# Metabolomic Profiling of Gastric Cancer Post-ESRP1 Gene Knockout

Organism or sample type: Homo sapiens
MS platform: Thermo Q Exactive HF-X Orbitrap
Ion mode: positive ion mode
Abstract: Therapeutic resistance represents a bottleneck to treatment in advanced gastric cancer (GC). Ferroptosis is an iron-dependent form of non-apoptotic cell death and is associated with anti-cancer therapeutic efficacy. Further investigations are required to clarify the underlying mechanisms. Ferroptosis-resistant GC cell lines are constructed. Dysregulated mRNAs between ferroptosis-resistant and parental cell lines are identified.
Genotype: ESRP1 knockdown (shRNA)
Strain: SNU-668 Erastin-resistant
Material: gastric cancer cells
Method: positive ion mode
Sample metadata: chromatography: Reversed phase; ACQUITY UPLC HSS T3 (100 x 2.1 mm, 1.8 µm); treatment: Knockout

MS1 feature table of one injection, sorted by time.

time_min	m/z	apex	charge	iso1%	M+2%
0.46	359.9280	1.3e6	-	-	-
0.46	201.9640	1.2e6	-	-	-
0.46	172.8515	1.2e6	-	-	-
0.46	421.9277	1.2e6	-	-	-
0.46	290.8125	1.1e6	-	-	-
0.46	372.7500	1.0e6	-	-	-
0.46	274.8387	1.0e6	-	-	-
0.46	216.8806	9.7e5	-	-	-
0.46	138.9064	8.3e5	-	-	-
0.46	292.8098	8.0e5	-	-	-
0.46	155.0426	1.3e7	1	5	-
0.46	133.0607	1.2e7	-	-	-
0.46	279.9873	6.4e6	-	-	-
0.46	264.0134	6.0e6	-	-	-
0.46	191.0401	3.9e6	-	-	-
0.46	207.0141	3.2e6	-	-	-
0.46	358.1842	2.6e6	-	-	-
0.46	158.0923	2.6e6	-	-	-
0.46	193.9825	2.3e6	-	-	-
0.46	266.0105	2.1e6	-	-	-
0.46	281.9846	2.1e6	-	-	-
0.46	178.0086	2.1e6	-	-	-
0.46	389.1204	1.8e6	-	-	-
0.46	222.9879	1.3e6	-	-	-
0.46	276.0005	1.1e6	-	-	-
0.46	151.0476	1.0e6	-	-	-
0.46	276.8360	9.9e5	-	-	-
0.46	312.9567	9.8e5	-	-	-
0.46	260.0266	9.1e5	-	-	-
0.46	162.9556	8.3e5	-	-	-
0.46	215.9644	8.2e5	-	-	-
0.46	112.0372	7.8e5	-	-	-
0.47	185.0321	1.2e7	-	-	-
0.47	134.0448	1.1e7	-	-	-
0.47	169.0582	1.0e7	1	6	-
0.47	243.1831	9.9e6	-	-	-
0.47	326.0135	8.7e6	-	-	-
0.47	203.0524	8.6e6	1	8	-
0.47	174.8958	8.6e6	-	-	-
0.47	142.0474	7.7e6	-	-	-
